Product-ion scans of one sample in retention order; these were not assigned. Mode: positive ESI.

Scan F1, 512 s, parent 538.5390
97.098 (18), 117.090 (24), 139.040 (7), 144.027 (7), 152.149 (12), 175.130 (9), 177.108 (12), 190.110 (10), 215.147 (11), 233.173 (8), 240.152 (10), 249.257 (7), 255.229 (7), 256.261 (7), 257.195 (8), 281.297 (7), 282.276 (100), 283.173 (8), 283.291 (8), 292.224 (9), 299.308 (25), 300.283 (8), 344.751 (9), 354.850 (14), 357.078 (9), 515.862 (11), 520.125 (10), 538.535 (43)

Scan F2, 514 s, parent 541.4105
117.091 (23), 125.091 (8), 128.152 (8), 162.899 (4), 165.047 (4), 165.090 (9), 251.216 (5), 282.283 (7), 283.285 (13), 299.053 (5), 300.293 (7), 304.132 (6), 322.088 (5), 367.710 (4), 377.265 (6), 409.266 (7), 432.349 (6), 505.324 (5), 538.384 (23), 538.429 (4), 538.541 (32), 538.789 (9), 538.878 (23), 539.387 (14), 539.453 (4), 539.493 (4), 539.544 (16), 541.407 (100)

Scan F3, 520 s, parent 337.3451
83.084 (13), 85.065 (9), 97.099 (8), 109.094 (5), 110.104 (9), 113.129 (5), 123.118 (5), 163.144 (8), 167.139 (5), 241.956 (9), 267.258 (11), 268.264 (6), 282.286 (9), 289.262 (8), 290.093 (5), 303.310 (6), 308.903 (6), 309.903 (8), 310.181 (6), 313.163 (5), 317.994 (7), 318.285 (5), 319.340 (10), 337.343 (100)

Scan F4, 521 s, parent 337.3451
81.068 (19), 83.086 (34), 85.099 (15), 86.057 (15), 88.074 (25), 95.086 (14), 97.096 (19), 107.083 (14), 109.002 (29), 121.072 (12), 123.117 (35), 135.112 (15), 137.141 (17), 142.119 (12), 153.127 (26), 191.183 (14), 219.868 (12), 303.276 (15), 303.309 (14), 319.346 (13), 321.344 (14), 337.341 (100)

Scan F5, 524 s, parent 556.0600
81.031 (51), 83.015 (14), 93.067 (15), 117.089 (100), 124.086 (39), 168.033 (13), 175.128 (15), 176.137 (13), 176.962 (14), 188.104 (17), 191.898 (13), 203.120 (13), 231.206 (16), 233.170 (24), 240.841 (13), 283.266 (22), 315.229 (13), 322.242 (12), 329.304 (18), 371.107 (12), 384.710 (12), 398.263 (15), 404.768 (19), 418.805 (18), 457.262 (21), 545.379 (15), 554.357 (14), 554.419 (18)

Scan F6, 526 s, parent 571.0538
83.041 (4), 117.086 (7), 132.104 (4), 136.997 (6), 137.106 (5), 173.115 (5), 186.118 (4), 204.145 (5), 228.819 (6), 234.179 (6), 257.310 (7), 285.296 (4), 291.214 (8), 311.288 (7), 312.308 (5), 330.204 (6), 358.753 (4), 401.299 (5), 427.069 (5), 524.309 (5), 551.813 (6), 567.910 (4), 568.268 (4), 568.342 (5), 568.580 (12), 569.302 (8), 569.445 (5), 571.052 (100)

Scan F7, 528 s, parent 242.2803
85.100 (12), 90.047 (4), 127.076 (6), 165.086 (5), 186.051 (4), 199.087 (4), 216.123 (4), 223.083 (3), 225.123 (3), 242.282 (100)

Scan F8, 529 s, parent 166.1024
81.041 (4), 84.030 (4), 84.043 (3), 124.085 (100), 125.072 (7), 127.048 (5), 148.086 (13), 149.070 (4), 149.087 (4), 152.960 (3)

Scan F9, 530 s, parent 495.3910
87.039 (3), 98.963 (4), 98.983 (100), 99.123 (4), 116.993 (3), 153.001 (4), 162.912 (3), 203.123 (3), 255.150 (3), 267.167 (9), 278.294 (3), 282.817 (2), 293.799 (2), 373.251 (3), 391.184 (3), 435.360 (10), 436.368 (5), 457.343 (6), 458.339 (2), 467.352 (3), 493.546 (2)

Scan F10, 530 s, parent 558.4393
81.030 (19), 83.081 (6), 87.042 (8), 113.056 (6), 117.088 (30), 122.074 (6), 123.091 (18), 124.085 (100), 125.084 (6), 126.063 (13), 175.130 (18), 185.110 (8), 186.119 (8), 204.895 (11), 233.169 (11), 273.178 (8), 331.213 (6), 345.252 (13), 353.055 (8), 371.035 (8), 441.234 (7), 448.301 (6), 454.329 (7), 513.863 (7), 555.434 (9), 555.848 (7), 556.435 (7), 556.795 (7)

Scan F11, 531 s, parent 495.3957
80.966 (4), 87.042 (4), 98.912 (3), 98.949 (5), 98.983 (100), 101.068 (3), 115.946 (6), 116.992 (15), 124.116 (3), 177.112 (4), 211.045 (4), 251.030 (4), 267.162 (9), 268.179 (9), 271.255 (3), 357.202 (4), 416.218 (3), 435.357 (39), 436.357 (10), 437.367 (8), 439.102 (3), 441.840 (4), 449.413 (4), 457.341 (21), 475.364 (4), 492.541 (4), 493.221 (6), 493.305 (4)

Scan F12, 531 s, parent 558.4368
81.031 (4), 83.085 (5), 98.982 (7), 115.072 (6), 117.089 (13), 123.091 (10), 124.085 (100), 125.074 (5), 126.061 (7), 131.068 (5), 157.118 (3), 165.088 (4), 174.090 (3), 175.062 (4), 175.131 (19), 186.124 (4), 196.802 (5), 215.153 (6), 215.189 (6), 233.172 (9), 244.166 (8), 260.183 (4), 302.219 (4), 311.179 (4), 450.834 (5), 454.794 (5), 478.290 (4), 546.381 (5)

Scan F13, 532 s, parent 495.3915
98.984 (100), 116.996 (3), 133.101 (2), 152.079 (2), 161.048 (2), 187.109 (5), 231.970 (3), 267.170 (24), 268.176 (3), 292.153 (3), 352.884 (2), 433.358 (2), 435.359 (27), 436.370 (15), 437.376 (3), 451.220 (2), 457.331 (3), 458.281 (2), 458.337 (3)

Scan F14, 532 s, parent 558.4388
81.032 (8), 87.039 (3), 99.078 (3), 108.081 (4), 117.087 (22), 123.053 (3), 123.091 (7), 124.086 (100), 125.085 (12), 126.068 (10), 126.088 (5), 137.105 (3), 175.134 (7), 186.121 (9), 190.896 (3), 215.140 (5), 243.175 (4), 244.162 (5), 255.162 (5), 267.163 (3), 279.226 (3), 291.102 (3), 293.022 (3), 313.190 (4), 342.771 (4), 353.064 (7), 555.395 (3), 556.359 (5)

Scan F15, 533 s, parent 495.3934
98.983 (100), 101.073 (2), 116.993 (7), 267.171 (20), 435.358 (29), 436.364 (8), 457.345 (4), 492.545 (2), 493.222 (2), 493.548 (2)

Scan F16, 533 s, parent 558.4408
87.043 (8), 98.982 (6), 101.072 (5), 109.052 (5), 117.089 (9), 118.091 (3), 122.068 (3), 123.090 (15), 124.086 (100), 125.073 (9), 125.089 (12), 126.065 (11), 127.065 (6), 133.101 (4), 137.107 (4), 173.118 (4), 175.135 (3), 186.134 (5), 189.130 (4), 195.803 (4), 213.215 (4), 215.142 (4), 233.175 (4), 267.170 (5), 279.226 (6), 312.298 (3), 327.984 (4), 556.424 (4)

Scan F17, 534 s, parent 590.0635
117.092 (9), 131.073 (9), 151.137 (8), 153.075 (11), 154.086 (8), 154.124 (8), 155.069 (9), 157.130 (7), 164.973 (8), 173.129 (7), 215.146 (8), 223.125 (10), 253.037 (10), 259.840 (10), 293.205 (8), 299.067 (9), 310.310 (15), 313.193 (6), 336.765 (12), 352.121 (8), 366.259 (7), 423.251 (9), 447.390 (7), 531.969 (7), 587.414 (8), 588.408 (7), 588.548 (8), 590.064 (100)

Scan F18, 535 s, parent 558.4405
84.043 (3), 98.982 (5), 101.094 (4), 120.053 (3), 123.075 (3), 123.094 (5), 124.086 (100), 125.068 (10), 125.087 (16), 126.065 (9), 175.133 (6), 188.896 (4), 203.138 (4), 210.151 (3), 241.169 (3), 267.178 (4), 267.206 (3), 284.812 (3), 336.038 (3), 354.067 (3), 363.243 (3), 371.226 (3), 387.237 (5), 409.175 (3), 435.351 (6), 473.277 (3), 536.353 (4), 556.413 (3)

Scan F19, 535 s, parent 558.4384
87.043 (2), 98.981 (4), 113.124 (3), 117.086 (3), 123.087 (11), 124.085 (100), 125.085 (7), 126.063 (14), 126.090 (4), 127.081 (3), 151.099 (4), 163.901 (2), 186.118 (3), 192.900 (2), 195.800 (3), 208.909 (2), 215.148 (2), 219.082 (3), 220.889 (5), 222.065 (3), 249.976 (4), 273.183 (3), 311.711 (3), 388.227 (3), 389.246 (4), 393.213 (5), 501.872 (3), 555.287 (2)

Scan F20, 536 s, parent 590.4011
117.090 (38), 154.085 (9), 155.093 (13), 175.131 (20), 180.905 (8), 186.122 (8), 194.014 (8), 204.153 (8), 221.140 (9), 244.162 (8), 247.830 (22), 273.199 (10), 283.177 (9), 310.308 (16), 312.291 (10), 353.349 (13), 385.219 (11), 391.247 (9), 451.214 (8), 525.849 (10), 533.304 (10), 545.394 (10), 564.727 (15), 570.583 (10), 587.415 (25), 587.551 (8), 587.605 (9), 590.401 (100)

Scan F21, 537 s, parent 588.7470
99.078 (72), 117.088 (57), 152.078 (66), 152.112 (54), 154.120 (59), 157.069 (38), 175.137 (68), 177.111 (47), 215.144 (38), 244.168 (50), 257.245 (41), 266.022 (57), 266.181 (41), 273.233 (49), 281.294 (37), 290.163 (40), 301.173 (41), 307.959 (49), 421.138 (46), 440.702 (37), 445.282 (43), 576.712 (41), 585.392 (60), 585.471 (100), 586.471 (71)

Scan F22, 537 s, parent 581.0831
81.032 (23), 98.983 (27), 117.090 (52), 137.098 (11), 147.050 (11), 157.106 (19), 175.127 (13), 186.122 (17), 215.143 (12), 244.038 (9), 244.167 (26), 255.159 (9), 263.187 (10), 267.169 (11), 273.194 (10), 280.257 (12), 282.275 (11), 291.214 (16), 293.203 (10), 297.300 (14), 299.256 (17), 302.207 (13), 312.315 (9), 350.270 (10), 435.322 (13), 435.356 (17), 438.782 (9), 579.250 (100)

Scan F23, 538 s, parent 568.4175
82.026 (6), 94.063 (6), 99.085 (6), 108.086 (19), 115.069 (9), 117.090 (100), 135.061 (6), 137.104 (12), 175.130 (41), 204.128 (6), 204.157 (8), 233.172 (28), 235.176 (6), 253.193 (6), 281.293 (18), 282.176 (6), 282.280 (41), 283.283 (19), 299.315 (17), 309.323 (8), 310.308 (31), 315.233 (8), 327.340 (11), 407.310 (13), 565.566 (47), 566.340 (8), 566.466 (7), 566.569 (28)

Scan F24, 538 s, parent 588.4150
81.030 (57), 117.089 (100), 134.107 (29), 151.110 (29), 156.031 (27), 168.961 (34), 175.140 (24), 215.148 (30), 247.830 (59), 273.196 (28), 274.254 (25), 291.270 (24), 302.208 (30), 305.876 (40), 309.324 (32), 333.866 (32), 389.255 (25), 409.285 (34), 467.292 (33), 487.329 (30), 543.350 (26), 558.002 (33), 561.374 (28), 567.577 (24), 583.098 (37), 585.475 (46), 586.457 (35), 586.494 (41)

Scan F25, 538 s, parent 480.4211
98.982 (100), 113.129 (6), 116.995 (15), 123.116 (6), 153.162 (5), 163.109 (7), 209.150 (5), 254.057 (7), 265.847 (6), 267.173 (6), 268.175 (6), 269.165 (6), 269.796 (5), 283.181 (5), 293.144 (5), 308.842 (4), 311.136 (5), 349.081 (8), 367.210 (8), 383.186 (4), 435.365 (5), 436.369 (15), 462.293 (5), 480.423 (5)

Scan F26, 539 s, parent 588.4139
98.983 (84), 115.114 (54), 117.092 (84), 154.123 (48), 155.175 (50), 186.121 (62), 188.105 (50), 281.053 (46), 299.795 (92), 302.712 (44), 310.309 (56), 312.303 (56), 373.063 (62), 377.216 (68), 443.352 (48), 447.287 (52), 475.187 (84), 498.960 (58), 558.031 (100), 585.385 (58)

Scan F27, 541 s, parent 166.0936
120.084 (2), 121.064 (3), 124.086 (75), 125.069 (5), 125.084 (10), 148.085 (6), 152.958 (3), 163.089 (4), 166.095 (100)

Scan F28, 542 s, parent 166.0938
82.060 (2), 83.057 (3), 84.042 (3), 107.063 (2), 123.087 (2), 124.086 (50), 125.088 (8), 148.085 (5), 166.096 (100)

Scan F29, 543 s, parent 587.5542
117.092 (17), 133.085 (8), 151.057 (8), 151.087 (11), 157.100 (9), 175.134 (43), 186.124 (25), 233.174 (19), 234.175 (8), 243.062 (10), 243.215 (8), 247.833 (9), 305.256 (8), 317.291 (8), 319.313 (8), 332.286 (8), 351.250 (8), 357.187 (8), 385.215 (12), 389.260 (9), 419.337 (8), 435.359 (8), 449.303 (8), 525.341 (9), 529.477 (10), 546.835 (13), 585.399 (13), 587.549 (100)

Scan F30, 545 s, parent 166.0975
83.060 (3), 84.043 (8), 85.038 (2), 123.087 (2), 124.019 (2), 124.085 (79), 125.070 (3), 125.089 (3), 126.064 (2), 148.086 (2), 150.071 (2), 163.123 (2), 166.095 (100)

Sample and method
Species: Homo sapiens
Acquired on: maXis impact HD
Method: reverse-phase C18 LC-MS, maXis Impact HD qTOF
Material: stool (fecal swab)
Extract: 90% ethanol-water
Title: American Gut Phase 1 - Metabolomics
Tags: human, stool, fecal, metabolome
MassIVE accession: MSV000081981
